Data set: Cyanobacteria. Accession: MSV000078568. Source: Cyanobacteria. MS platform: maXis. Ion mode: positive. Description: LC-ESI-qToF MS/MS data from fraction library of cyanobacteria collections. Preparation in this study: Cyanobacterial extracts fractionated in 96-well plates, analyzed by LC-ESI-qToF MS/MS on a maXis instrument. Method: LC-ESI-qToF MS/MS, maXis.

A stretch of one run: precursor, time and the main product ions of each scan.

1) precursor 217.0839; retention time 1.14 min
97.9934: 74 / 106.9989: 36 / 111.9677: 35 / 116.0677: 33 / 117.0062: 52 / 125.0977: 41 / 134.9534: 68 / 136.9041: 36 / 137.0016: 32 / 138.9971: 41 / 139.0447: 41 / 141.0011: 36 / 141.9602: 35 / 146.0085: 84 / 147.0076: 33 / 151.1420: 30 / 157.0119: 33 / 158.1333: 30 / 159.0095: 100 / 164.9630: 35 / 165.0641: 41 / 171.1528: 36 / 172.1094: 36 / 174.0883: 40 / 176.0125: 48 / 176.0916: 36 / 178.9472: 100 / 179.9656: 36 / 188.9703: 34 / 193.0065: 33 / 193.9973: 39 / 194.9573: 55 / 196.9601: 70 / 198.9837: 35 / 215.0950: 31 / 215.1328: 30

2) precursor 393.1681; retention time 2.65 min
100.9989: 44 / 121.0665: 38 / 122.0668: 43 / 149.0224: 100 / 151.1069: 42 / 167.0345: 32 / 168.9519: 38 / 195.1233: 37 / 218.9650: 48 / 221.0732: 45 / 222.8991: 39 / 229.0299: 32 / 235.8913: 39 / 273.9682: 35 / 285.2758: 36 / 305.1405: 41 / 310.1411: 32 / 310.9229: 50 / 313.0665: 39 / 314.0706: 48 / 314.9597: 42 / 329.1843: 50 / 331.1794: 35 / 332.2048: 48 / 333.0539: 39 / 333.4099: 54 / 347.1887: 41 / 348.0623: 47 / 354.8377: 47 / 356.2090: 40 / 369.0937: 35 / 391.2533: 23 / 393.1655: 55

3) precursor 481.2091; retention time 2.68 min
123.0801: 81 / 136.9731: 89 / 165.0901: 61 / 177.0904: 100 / 196.1475: 72 / 231.0942: 89 / 241.1271: 77 / 257.0225: 84 / 267.0802: 75 / 285.0374: 74 / 309.1260: 82 / 322.9366: 63 / 326.2163: 82 / 372.1312: 75 / 376.1180: 63 / 401.1339: 75 / 403.1727: 91 / 407.7638: 70 / 434.8432: 74 / 442.2967: 60

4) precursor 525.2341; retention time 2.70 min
180.0494: 47 / 212.9957: 49 / 234.1102: 47 / 241.9031: 54 / 250.1098: 62 / 255.0392: 61 / 263.1249: 50 / 267.1289: 67 / 279.1196: 51 / 289.1737: 58 / 310.1271: 58 / 311.1756: 57 / 322.9330: 49 / 325.1212: 50 / 331.2411: 58 / 333.2610: 58 / 343.1028: 90 / 349.1323: 50 / 371.3486: 58 / 387.0462: 59 / 388.9861: 49 / 390.1170: 50 / 393.1053: 72 / 401.2533: 62 / 401.4526: 71 / 413.9741: 55 / 416.0412: 61 / 419.1488: 67 / 430.8901: 61 / 441.0343: 62 / 443.1133: 57 / 450.7514: 57 / 457.1862: 58 / 477.1945: 64 / 521.3273: 51 / 523.2628: 100

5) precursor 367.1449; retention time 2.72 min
129.0959: 37 / 131.0723: 46 / 149.0934: 37 / 154.0238: 47 / 169.1251: 36 / 171.9467: 40 / 175.1469: 41 / 181.1052: 50 / 189.0953: 35 / 193.1577: 41 / 197.9766: 45 / 200.0254: 39 / 205.0711: 43 / 213.0797: 37 / 229.0960: 37 / 238.0687: 40 / 240.1762: 42 / 257.1147: 40 / 265.0225: 36 / 266.1313: 37 / 267.1417: 52 / 271.1859: 40 / 277.2014: 40 / 283.1725: 40 / 286.2644: 43 / 296.0479: 38 / 301.1636: 40 / 302.8716: 41 / 312.9326: 38 / 340.1165: 39 / 348.6748: 38 / 350.2676: 100 / 364.6782: 43 / 365.1266: 45 / 365.1620: 55 / 365.1958: 50

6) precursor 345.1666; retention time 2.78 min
117.9364: 9 / 137.0726: 11 / 143.0862: 11 / 144.1017: 100 / 145.1043: 12 / 160.1293: 9 / 162.0917: 10 / 166.0519: 12 / 168.0215: 8 / 172.0870: 10 / 173.8296: 12 / 174.1131: 17 / 183.1182: 9 / 189.1302: 11 / 191.9589: 9 / 201.1320: 9 / 211.9912: 9 / 212.9366: 9 / 214.1371: 10 / 224.1266: 10 / 239.9380: 9 / 247.0440: 9 / 255.1714: 14 / 267.1212: 10 / 267.1732: 8 / 268.1530: 9 / 272.1030: 10 / 274.1811: 9 / 281.1730: 12 / 282.1246: 9 / 287.0482: 10 / 301.1521: 9 / 308.1963: 9 / 315.6756: 10 / 324.2199: 11 / 343.1274: 11

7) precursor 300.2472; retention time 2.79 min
127.0351: 64 / 141.1483: 79 / 142.0147: 54 / 157.0800: 99 / 157.9901: 64 / 170.0077: 100 / 173.0119: 67 / 174.0576: 57 / 182.1151: 53 / 198.1321: 63 / 215.0667: 73 / 221.1017: 54 / 223.0939: 53 / 225.0296: 54 / 235.1649: 87 / 241.0889: 60 / 243.1471: 64 / 256.0903: 57 / 257.1389: 52 / 257.2521: 98 / 280.1592: 54 / 282.1909: 72 / 292.6773: 56 / 298.1228: 62 / 298.1688: 87 / 298.3080: 61 / 298.3409: 54

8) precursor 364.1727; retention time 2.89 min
105.0817: 49 / 107.0858: 55 / 119.0732: 60 / 123.1146: 100 / 136.0447: 50 / 149.0271: 56 / 157.1124: 64 / 164.0732: 53 / 181.1257: 51 / 192.1267: 53 / 194.0823: 64 / 217.1315: 49 / 228.0601: 55 / 228.0931: 62 / 229.1008: 53 / 232.7986: 63 / 246.0658: 54 / 248.9736: 54 / 267.1547: 79 / 274.1425: 54 / 277.0741: 51 / 278.1548: 59 / 279.1278: 54 / 289.1157: 51 / 300.0823: 50 / 303.7466: 57 / 305.0448: 63 / 308.1173: 60 / 310.2654: 51 / 322.4020: 55 / 323.8791: 64 / 325.0940: 59 / 329.1940: 55 / 338.1728: 57 / 361.6757: 54 / 362.1733: 52

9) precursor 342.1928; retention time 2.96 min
107.0834: 9 / 109.1000: 6 / 111.0838: 4 / 114.0554: 22 / 115.0632: 4 / 116.0040: 4 / 116.0726: 12 / 121.1017: 8 / 125.0651: 4 / 135.1157: 10 / 135.1334: 4 / 136.1191: 5 / 149.1305: 7 / 153.1278: 17 / 154.0888: 6 / 154.1299: 4 / 163.1483: 14 / 165.1613: 9 / 191.1052: 4 / 191.1428: 11 / 200.0877: 6 / 209.1517: 6 / 226.1624: 5 / 241.1288: 5 / 248.1145: 4 / 250.1732: 4 / 278.1783: 4 / 278.2117: 4 / 287.1424: 4 / 306.2068: 56 / 307.2140: 16 / 310.0835: 5 / 317.1193: 5 / 324.2180: 100 / 325.2188: 21 / 340.1931: 24

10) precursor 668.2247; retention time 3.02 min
109.0636: 25 / 172.1423: 26 / 174.1424: 24 / 198.0717: 23 / 204.1262: 26 / 209.1741: 23 / 260.1414: 31 / 294.1714: 23 / 312.2114: 30 / 315.1179: 23 / 321.1010: 24 / 329.1185: 23 / 335.1664: 23 / 338.1452: 25 / 339.1571: 100 / 340.0760: 26 / 343.2018: 26 / 364.2093: 23 / 377.1999: 23 / 381.1718: 24 / 414.7187: 24 / 422.1880: 82 / 423.1915: 34 / 426.1573: 28 / 450.1891: 29 / 528.0851: 25 / 535.2430: 25 / 574.1557: 23 / 576.2716: 25 / 588.2473: 30 / 628.1121: 25 / 632.3091: 40 / 633.3158: 55 / 642.2318: 25 / 653.2703: 24 / 653.7179: 25

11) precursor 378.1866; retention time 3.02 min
93.0690: 11 / 109.0699: 11 / 111.0548: 14 / 116.0688: 10 / 124.0863: 9 / 138.0227: 9 / 138.0578: 11 / 154.1197: 9 / 167.9756: 10 / 172.1293: 11 / 172.1476: 9 / 181.0436: 11 / 184.0731: 10 / 194.0768: 11 / 211.0602: 10 / 215.9790: 9 / 220.1716: 11 / 225.9838: 11 / 229.1411: 12 / 231.9020: 9 / 233.1429: 11 / 234.1434: 13 / 263.1772: 10 / 278.0990: 100 / 283.2025: 11 / 284.1844: 10 / 298.8752: 10 / 300.0630: 9 / 314.1197: 9 / 329.1654: 10 / 359.2147: 10 / 361.2387: 11 / 362.2074: 10 / 363.1432: 10 / 369.2194: 11 / 376.2568: 12

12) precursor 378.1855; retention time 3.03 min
114.0925: 9 / 118.0622: 6 / 125.0679: 7 / 138.0531: 11 / 138.0906: 8 / 171.1468: 13 / 194.0744: 9 / 205.0795: 10 / 211.0864: 7 / 214.7909: 6 / 222.0718: 16 / 233.1583: 6 / 235.0456: 9 / 236.2153: 8 / 236.9834: 9 / 241.0868: 10 / 251.2059: 7 / 257.0829: 7 / 261.1561: 7 / 263.1583: 11 / 278.1010: 100 / 279.1024: 16 / 281.1674: 9 / 283.0853: 7 / 292.0803: 7 / 297.1548: 7 / 302.0794: 7 / 308.1227: 8 / 319.1720: 10 / 343.2132: 7 / 359.1698: 7 / 362.1864: 10 / 363.2370: 15 / 364.3578: 7 / 376.2500: 23 / 376.3377: 8

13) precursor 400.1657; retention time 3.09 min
89.9422: 75 / 125.1324: 60 / 134.0916: 62 / 138.0929: 71 / 140.0332: 70 / 150.0465: 77 / 157.0883: 71 / 158.0148: 67 / 160.0397: 88 / 176.0301: 75 / 200.1099: 63 / 201.0849: 71 / 205.1680: 60 / 215.0767: 62 / 227.0709: 70 / 245.1216: 62 / 251.0891: 78 / 256.1490: 58 / 278.9666: 67 / 294.2194: 74 / 322.2360: 96 / 324.1208: 62 / 335.2395: 70 / 336.2603: 58 / 337.7102: 74 / 338.2148: 92 / 338.2639: 79 / 340.2461: 93 / 364.1970: 100 / 364.2362: 82 / 367.0591: 71 / 382.1981: 78 / 384.2506: 79 / 397.2261: 58 / 398.1743: 63 / 398.2255: 59

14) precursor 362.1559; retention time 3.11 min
99.0826: 34 / 136.0409: 47 / 138.0464: 38 / 140.0827: 52 / 147.9830: 41 / 151.0727: 49 / 152.9935: 51 / 173.0573: 37 / 184.1318: 37 / 194.0853: 42 / 203.0958: 37 / 207.0962: 50 / 213.1437: 36 / 217.0800: 37 / 240.1486: 42 / 245.1505: 39 / 246.1172: 42 / 246.2108: 36 / 247.2233: 50 / 256.0822: 41 / 256.1205: 43 / 265.1414: 100 / 267.0963: 37 / 269.1080: 37 / 319.1684: 38 / 323.1009: 46 / 338.2269: 78 / 339.0388: 45 / 339.2403: 39 / 341.2367: 66 / 342.2041: 36 / 346.1978: 50 / 346.2544: 42 / 348.7456: 49 / 353.2632: 52 / 360.2403: 42

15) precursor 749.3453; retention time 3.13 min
216.0643: 13 / 228.0532: 18 / 325.1030: 25 / 338.2310: 12 / 343.1105: 14 / 357.2485: 11 / 360.2191: 12 / 378.2240: 100 / 379.2310: 31 / 379.2628: 13 / 381.1372: 20 / 390.2194: 12 / 393.2201: 15 / 394.1455: 93 / 394.2050: 53 / 395.1524: 14 / 395.1997: 17 / 395.2422: 24 / 396.1977: 16 / 397.1926: 13 / 399.2141: 11 / 410.2102: 16 / 509.2523: 12 / 560.6928: 11 / 565.2772: 17 / 570.7438: 12 / 572.3134: 12 / 675.5453: 11 / 692.5530: 21 / 728.5613: 16 / 728.6086: 11 / 729.5782: 11 / 745.5885: 13 / 746.5854: 25 / 747.4298: 12 / 747.5872: 28

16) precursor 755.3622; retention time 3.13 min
160.0350: 28 / 208.0566: 11 / 216.0605: 17 / 263.1638: 9 / 266.0928: 8 / 288.0854: 8 / 320.1184: 9 / 353.2337: 9 / 356.2444: 12 / 357.2357: 21 / 364.1966: 9 / 367.2768: 9 / 374.1874: 8 / 378.2289: 40 / 379.2302: 12 / 382.1969: 9 / 383.7888: 9 / 393.2199: 8 / 394.2147: 8 / 399.2122: 10 / 400.2056: 100 / 401.2067: 31 / 402.2186: 8 / 403.1368: 9 / 404.0881: 9 / 405.1852: 9 / 418.1705: 9 / 433.1554: 9 / 531.2395: 9 / 571.7947: 9 / 577.2023: 8 / 581.3060: 10 / 587.2886: 8 / 593.2340: 9 / 735.4436: 13 / 753.5544: 9

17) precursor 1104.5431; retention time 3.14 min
160.0359: 14 / 165.0518: 8 / 268.0990: 7 / 275.8223: 8 / 325.1062: 13 / 343.1157: 10 / 378.2295: 21 / 381.1352: 27 / 382.1536: 9 / 394.1879: 15 / 394.2359: 8 / 395.1868: 12 / 400.1446: 9 / 400.2071: 70 / 401.2086: 16 / 402.1108: 7 / 412.1990: 14 / 413.1991: 10 / 509.2523: 15 / 521.2095: 8 / 547.2754: 7 / 565.2801: 55 / 566.2736: 27 / 567.2773: 10 / 569.2808: 10 / 735.4349: 10 / 748.4268: 7 / 749.4274: 100 / 750.4262: 55 / 751.4186: 20 / 752.4308: 10 / 753.3796: 16 / 755.4446: 27 / 756.4352: 17 / 767.5621: 8 / 778.4228: 8

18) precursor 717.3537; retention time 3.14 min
138.0837: 4 / 140.1441: 4 / 183.0922: 5 / 190.0598: 4 / 194.0799: 4 / 203.0961: 5 / 245.1414: 5 / 249.1480: 4 / 263.1629: 4 / 265.1430: 12 / 265.2302: 4 / 281.1659: 11 / 327.1622: 5 / 332.1580: 4 / 359.1513: 4 / 359.2267: 4 / 360.2195: 4 / 361.1569: 12 / 361.1953: 6 / 362.1944: 100 / 363.1956: 31 / 364.2085: 26 / 364.7267: 4 / 365.2166: 5 / 366.2286: 4 / 376.2377: 4 / 378.2257: 59 / 379.2286: 10 / 380.2292: 4 / 381.2168: 4 / 418.1258: 4 / 419.1190: 4 / 509.2288: 4 / 561.4705: 4 / 664.3325: 4 / 715.3829: 4

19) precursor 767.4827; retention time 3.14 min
135.0704: 43 / 223.0686: 29 / 231.1366: 29 / 245.1570: 29 / 252.0961: 28 / 279.0932: 27 / 305.1685: 28 / 309.1288: 44 / 335.2290: 30 / 338.2191: 27 / 344.1171: 44 / 357.2514: 38 / 365.0877: 26 / 366.0920: 29 / 375.1772: 27 / 378.2259: 100 / 394.1792: 30 / 407.2458: 27 / 410.1973: 42 / 411.2202: 29 / 416.1402: 38 / 419.1190: 26 / 425.2468: 29 / 444.2240: 33 / 447.2399: 26 / 461.2367: 27 / 497.2189: 26 / 519.2264: 29 / 531.7317: 29 / 538.0678: 31 / 571.8090: 30 / 733.5792: 28 / 747.3792: 30 / 749.6000: 31 / 764.4023: 51 / 765.3862: 69

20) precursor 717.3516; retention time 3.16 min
95.0450: 2 / 116.0733: 2 / 138.0511: 3 / 168.1565: 2 / 179.0524: 2 / 194.0800: 5 / 199.0477: 2 / 210.0443: 2 / 239.1878: 2 / 265.1401: 2 / 266.1425: 2 / 281.1713: 4 / 315.0589: 2 / 332.2159: 2 / 334.1916: 4 / 339.2433: 2 / 342.2043: 3 / 343.1139: 2 / 357.2482: 2 / 358.2431: 3 / 360.2192: 3 / 361.1601: 13 / 361.2049: 2 / 362.1941: 100 / 363.0226: 2 / 363.1965: 23 / 364.2058: 10 / 365.2133: 6 / 366.2258: 5 / 378.2260: 57 / 379.2298: 13 / 380.2347: 2 / 543.7823: 2 / 615.4182: 2 / 711.8007: 2 / 715.3881: 2

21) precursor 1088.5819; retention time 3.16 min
281.1729: 1 / 360.2129: 1 / 378.2256: 100 / 379.2280: 20 / 380.2291: 3 / 400.2112: 1 / 733.4591: 18 / 734.4632: 9 / 735.4579: 3

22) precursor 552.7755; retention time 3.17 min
114.0536: 14 / 116.0690: 5 / 123.1199: 6 / 128.9846: 6 / 167.1453: 8 / 172.0266: 5 / 179.1775: 10 / 210.0464: 25 / 223.1667: 8 / 228.0575: 12 / 232.1297: 5 / 246.0651: 6 / 268.0631: 5 / 283.1379: 5 / 293.1185: 5 / 299.7294: 6 / 300.1497: 7 / 320.2213: 11 / 325.1054: 23 / 338.2333: 100 / 339.2341: 21 / 343.1186: 14 / 356.2440: 63 / 366.2137: 6 / 375.2195: 11 / 375.7230: 6 / 378.2216: 7 / 381.1387: 24 / 381.2168: 6 / 382.1313: 17 / 383.1498: 7 / 394.1942: 8 / 395.1899: 8 / 400.1486: 10 / 412.2047: 7 / 416.1915: 5

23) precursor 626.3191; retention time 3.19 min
138.0603: 27 / 159.8708: 25 / 160.0293: 25 / 204.0964: 27 / 211.0717: 32 / 217.1003: 27 / 239.1258: 26 / 242.0884: 24 / 257.0092: 24 / 260.1991: 26 / 277.1416: 32 / 282.1588: 28 / 318.0706: 41 / 331.1898: 24 / 338.2293: 24 / 360.2070: 32 / 365.2716: 27 / 370.1680: 29 / 371.2483: 25 / 378.2285: 100 / 379.2304: 26 / 380.2028: 26 / 383.2796: 46 / 390.1714: 25 / 456.1991: 29 / 456.3308: 34 / 480.3299: 51 / 497.2178: 24 / 528.1855: 30 / 529.3392: 71 / 531.2627: 29 / 567.2591: 27 / 578.3249: 27 / 579.3397: 27 / 589.3257: 26 / 616.2760: 34

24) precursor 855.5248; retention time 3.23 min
161.0428: 70 / 205.0967: 88 / 278.1629: 67 / 279.1593: 62 / 281.1807: 65 / 303.1660: 82 / 308.1958: 67 / 319.1540: 70 / 338.2433: 86 / 372.1576: 62 / 392.2139: 68 / 400.2225: 73 / 462.3049: 80 / 468.1883: 71 / 479.2171: 64 / 479.2737: 67 / 499.2178: 76 / 503.2520: 71 / 504.1406: 70 / 512.3081: 68 / 519.2256: 62 / 529.3434: 68 / 552.2021: 62 / 561.5120: 65 / 584.2445: 80 / 605.2578: 70 / 611.2637: 67 / 625.2386: 100 / 628.7059: 62 / 703.6172: 98 / 711.2744: 76 / 737.3497: 62 / 785.2897: 73 / 799.9762: 62 / 834.1992: 80 / 853.5049: 86

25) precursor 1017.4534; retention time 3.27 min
139.0768: 31 / 164.1049: 54 / 169.1021: 30 / 207.1164: 34 / 217.0685: 32 / 229.0753: 36 / 263.1702: 35 / 296.0004: 34 / 299.1916: 70 / 311.1266: 30 / 346.0796: 32 / 378.2302: 73 / 400.2042: 37 / 469.2979: 100 / 470.3005: 32 / 471.3128: 43 / 483.3162: 30 / 513.2587: 33 / 549.3254: 37 / 550.3235: 63 / 660.4002: 62 / 661.3841: 61 / 677.4006: 48 / 703.3859: 37 / 721.4332: 59 / 750.4608: 34 / 756.4451: 34 / 765.4152: 41 / 767.4700: 46 / 777.4288: 31 / 817.3968: 33 / 823.8319: 33 / 874.5154: 30 / 886.5251: 32 / 928.7903: 30 / 1013.5198: 32

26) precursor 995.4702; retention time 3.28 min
140.0712: 86 / 160.0449: 86 / 175.0762: 71 / 297.1108: 69 / 321.1518: 57 / 338.2377: 58 / 360.2132: 67 / 372.2352: 100 / 377.2188: 58 / 378.2228: 93 / 382.1889: 56 / 394.2743: 69 / 403.0892: 71 / 464.6875: 60 / 491.2306: 57 / 517.1617: 67 / 538.2529: 64 / 556.3863: 61 / 595.2375: 61 / 631.3841: 74 / 637.2819: 56 / 640.2435: 64 / 647.3260: 58 / 651.8288: 65 / 689.1963: 58 / 738.4106: 72 / 767.4650: 74 / 777.4277: 60 / 779.4483: 69 / 790.4739: 71 / 837.5028: 56 / 870.5141: 60 / 876.8830: 61 / 907.3489: 57 / 993.5353: 58 / 993.5980: 56

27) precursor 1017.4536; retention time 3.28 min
143.1163: 17 / 160.0348: 14 / 172.1167: 15 / 229.1177: 15 / 242.1479: 18 / 281.1847: 15 / 299.1956: 72 / 300.2033: 21 / 338.2376: 21 / 356.2149: 18 / 357.2236: 17 / 358.2247: 21 / 378.2167: 14 / 378.2712: 14 / 382.1889: 15 / 400.2119: 21 / 418.2523: 14 / 451.2971: 19 / 469.3027: 100 / 471.3090: 16 / 496.2260: 14 / 517.6821: 14 / 549.3231: 44 / 550.3267: 22 / 570.2880: 15 / 660.3935: 20 / 662.3971: 16 / 675.4298: 15 / 703.3655: 19 / 719.4248: 26 / 765.4001: 17 / 767.4578: 15 / 768.4636: 22 / 777.4313: 19 / 789.4380: 16 / 886.5248: 20

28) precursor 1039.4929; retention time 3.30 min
242.9598: 42 / 267.1618: 40 / 347.0874: 40 / 356.0665: 45 / 365.0994: 40 / 400.2058: 63 / 401.1981: 64 / 409.2400: 38 / 415.1900: 45 / 468.1894: 40 / 492.2718: 40 / 510.2893: 44 / 528.7908: 39 / 537.2333: 47 / 547.1843: 45 / 556.2361: 38 / 574.4529: 38 / 604.2758: 38 / 609.2451: 43 / 629.2811: 38 / 641.4120: 38 / 686.3683: 43 / 687.3434: 54 / 719.4282: 39 / 743.1162: 54 / 765.4036: 47 / 777.4254: 79 / 778.4402: 100 / 779.4182: 44 / 819.4984: 56 / 867.8746: 54 / 886.5134: 49 / 889.5623: 50 / 943.9443: 41 / 1008.7948: 49 / 1036.5244: 41

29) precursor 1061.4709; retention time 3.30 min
105.0744: 70 / 211.0752: 57 / 242.1201: 52 / 337.1481: 54 / 361.0393: 62 / 378.2318: 86 / 425.2636: 52 / 443.1180: 54 / 463.1876: 56 / 469.0508: 63 / 487.5950: 52 / 509.2697: 57 / 509.3058: 57 / 518.2390: 59 / 528.3152: 66 / 531.2734: 52 / 555.2840: 65 / 560.1940: 63 / 596.2816: 54 / 617.3650: 53 / 669.3731: 52 / 702.4108: 57 / 711.2229: 52 / 722.4065: 72 / 733.4506: 54 / 749.4131: 75 / 765.1614: 57 / 794.3943: 54 / 806.0444: 56 / 812.6271: 52 / 902.7343: 52 / 928.0941: 52 / 1056.5691: 100 / 1057.5547: 89 / 1058.5483: 97 / 1059.5527: 70

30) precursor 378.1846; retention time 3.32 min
117.0746: 2 / 118.0734: 2 / 126.0917: 2 / 138.0534: 17 / 149.1329: 2 / 152.0578: 2 / 155.0508: 2 / 162.0448: 2 / 187.0905: 3 / 188.1039: 2 / 194.0826: 4 / 226.2301: 2 / 232.0919: 4 / 236.0265: 2 / 236.1824: 3 / 241.1555: 3 / 263.1616: 9 / 279.1603: 5 / 281.1723: 6 / 282.1768: 5 / 289.1440: 2 / 293.0306: 3 / 298.2096: 2 / 298.8903: 2 / 333.1748: 2 / 342.1995: 7 / 348.2119: 3 / 358.2188: 3 / 359.7556: 2 / 360.2141: 43 / 360.7337: 3 / 361.2178: 3 / 361.2667: 2 / 362.2252: 3 / 366.1689: 2 / 376.2090: 100

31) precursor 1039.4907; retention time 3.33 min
109.1015: 59 / 189.0905: 59 / 228.1283: 81 / 229.1601: 66 / 233.0345: 63 / 254.0114: 66 / 263.1482: 80 / 365.1950: 67 / 376.2131: 73 / 413.9631: 61 / 436.1937: 63 / 470.3018: 83 / 479.2102: 59 / 490.1823: 69 / 491.2886: 80 / 494.2565: 69 / 504.2542: 67 / 550.3497: 72 / 573.3384: 70 / 604.1592: 72 / 644.3135: 61 / 648.3599: 77 / 657.1894: 59 / 674.3712: 63 / 684.3932: 100 / 684.7283: 84 / 719.4505: 69 / 722.3725: 77 / 733.3654: 59 / 771.4354: 63 / 783.4092: 63 / 797.4714: 72 / 818.1389: 66 / 829.4626: 63 / 1003.3564: 69 / 1036.7537: 64

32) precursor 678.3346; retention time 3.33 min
100.1115: 17 / 116.1186: 6 / 140.1373: 6 / 143.1135: 8 / 144.1029: 6 / 172.0977: 9 / 183.1438: 6 / 189.0851: 6 / 206.1217: 6 / 243.1555: 6 / 267.1655: 9 / 289.1880: 6 / 296.0901: 7 / 299.1960: 77 / 300.2014: 15 / 300.2469: 7 / 301.1989: 10 / 320.1832: 7 / 338.1649: 6 / 356.2175: 8 / 357.2227: 6 / 364.1691: 9 / 374.2422: 6 / 392.2466: 8 / 423.3094: 6 / 427.1289: 8 / 469.3039: 100 / 470.3088: 27 / 471.3070: 14 / 499.2628: 9 / 505.7099: 7 / 506.7818: 6 / 513.6258: 7 / 660.4007: 7 / 661.3926: 6 / 676.4093: 12

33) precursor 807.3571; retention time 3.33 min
133.1010: 51 / 158.1179: 52 / 217.1042: 51 / 228.0411: 49 / 254.1256: 49 / 276.1005: 61 / 290.2344: 58 / 297.1421: 44 / 310.0649: 46 / 316.0634: 54 / 383.2092: 57 / 394.2101: 45 / 409.1641: 46 / 411.1505: 46 / 416.8787: 51 / 432.2097: 43 / 435.2344: 100 / 438.1989: 43 / 440.2670: 46 / 502.9371: 48 / 506.2263: 56 / 509.1895: 62 / 536.2983: 52 / 540.2079: 44 / 548.3724: 47 / 552.1667: 43 / 562.1130: 48 / 589.6597: 51 / 619.9688: 47 / 644.8085: 48 / 676.3514: 66 / 677.3867: 47 / 681.3849: 45 / 768.3909: 48 / 772.4829: 51 / 776.6247: 45

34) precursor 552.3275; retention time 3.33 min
140.1090: 32 / 162.0878: 32 / 184.0966: 38 / 204.1185: 35 / 212.1087: 31 / 273.0806: 35 / 276.1336: 40 / 278.1673: 32 / 284.1118: 36 / 293.1430: 35 / 294.2307: 67 / 309.1757: 33 / 337.1376: 32 / 338.2349: 46 / 353.1933: 41 / 353.2494: 37 / 353.6646: 35 / 363.2905: 34 / 379.6848: 32 / 393.3401: 63 / 397.1997: 37 / 398.8986: 32 / 410.1426: 32 / 416.2006: 32 / 418.7413: 37 / 421.4775: 33 / 435.2884: 32 / 455.3386: 100 / 456.3297: 36 / 459.3255: 36 / 477.3219: 32 / 516.3709: 32 / 534.3944: 36 / 535.3748: 41 / 539.7271: 38 / 549.3606: 33

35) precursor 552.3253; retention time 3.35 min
144.0669: 35 / 145.1028: 35 / 164.0311: 34 / 183.0763: 35 / 205.0374: 38 / 249.0635: 43 / 249.9277: 45 / 258.2363: 37 / 281.1740: 66 / 292.1877: 68 / 293.2142: 40 / 295.1801: 55 / 296.2232: 34 / 302.0938: 34 / 340.2091: 38 / 356.2655: 54 / 369.1325: 35 / 373.2055: 45 / 383.1152: 41 / 389.7325: 36 / 390.6522: 50 / 393.3583: 37 / 403.1292: 41 / 411.1402: 37 / 437.3174: 56 / 438.3065: 41 / 455.3347: 100 / 455.3752: 40 / 456.3414: 59 / 483.1680: 34 / 514.6807: 46 / 520.2701: 34 / 535.3787: 35 / 549.3692: 39 / 549.7750: 41 / 550.3256: 35

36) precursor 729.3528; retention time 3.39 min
116.0690: 2 / 194.0797: 7 / 196.1448: 2 / 200.0821: 2 / 205.1177: 3 / 263.1556: 2 / 269.0871: 2 / 276.0967: 2 / 279.1552: 9 / 342.2118: 2 / 355.2334: 2 / 358.2127: 2 / 361.2206: 2 / 367.1359: 2 / 376.2095: 100 / 377.2130: 18 / 378.2224: 12 / 383.1150: 2 / 392.2619: 2 / 396.1647: 2 / 398.1887: 5 / 434.2505: 2 / 442.2513: 2 / 448.7392: 2 / 458.0762: 2 / 494.3750: 2 / 521.0734: 2 / 531.2595: 2 / 546.2955: 2 / 551.2872: 2 / 627.2961: 2 / 640.3087: 2 / 646.2125: 2 / 677.8774: 2 / 699.3713: 2 / 714.2662: 2

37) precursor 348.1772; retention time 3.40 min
110.0365: 4 / 110.0678: 3 / 123.0826: 6 / 136.0432: 5 / 140.1145: 8 / 158.1203: 3 / 159.1025: 4 / 162.1409: 5 / 164.0278: 3 / 172.0307: 3 / 175.1184: 4 / 176.0728: 4 / 179.7882: 4 / 193.1638: 3 / 194.1634: 4 / 199.2277: 3 / 218.1821: 4 / 222.1517: 4 / 230.0040: 4 / 234.1624: 3 / 240.1183: 5 / 253.1305: 5 / 256.0415: 4 / 265.1787: 4 / 268.1059: 4 / 269.1787: 3 / 270.1556: 3 / 272.1409: 4 / 290.1765: 4 / 304.1619: 3 / 313.6660: 4 / 324.1898: 3 / 330.2030: 100 / 331.2070: 19 / 332.2071: 3 / 336.6882: 4

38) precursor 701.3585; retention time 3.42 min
144.8632: 1 / 194.0765: 2 / 205.1223: 2 / 279.1548: 10 / 280.1588: 2 / 309.2340: 2 / 330.2008: 5 / 331.2040: 3 / 348.2119: 6 / 349.2145: 2 / 354.2238: 1 / 372.1786: 1 / 376.1556: 1 / 376.2092: 100 / 377.2115: 26 / 378.2236: 9 / 379.2276: 3 / 504.3250: 1 / 528.2823: 1 / 542.7952: 1

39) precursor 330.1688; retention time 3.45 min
109.0992: 6 / 116.0660: 6 / 117.0723: 11 / 119.0872: 8 / 128.0494: 8 / 136.9686: 7 / 137.0944: 8 / 148.1164: 6 / 150.0939: 10 / 156.8867: 7 / 157.0986: 8 / 164.1076: 7 / 165.1629: 7 / 166.1614: 18 / 182.1541: 8 / 183.0170: 7 / 213.1266: 7 / 221.0765: 6 / 243.1086: 6 / 246.1207: 7 / 250.1416: 7 / 263.2286: 6 / 265.1689: 8 / 270.2045: 6 / 272.1047: 6 / 301.1332: 6 / 301.6721: 10 / 307.8299: 7 / 308.2196: 12 / 309.2266: 34 / 309.7493: 8 / 310.2276: 100 / 318.6715: 7 / 320.1721: 10 / 328.1420: 8 / 328.2048: 7

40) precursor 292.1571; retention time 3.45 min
103.0388: 35 / 136.9733: 31 / 138.0547: 35 / 141.0737: 42 / 142.1249: 46 / 158.1202: 33 / 160.1328: 100 / 161.1306: 33 / 171.1159: 34 / 181.1003: 50 / 189.1587: 33 / 197.0180: 30 / 223.1672: 30 / 227.1374: 42 / 245.1479: 33 / 273.2148: 66 / 274.1861: 39 / 275.2018: 30 / 290.2476: 35
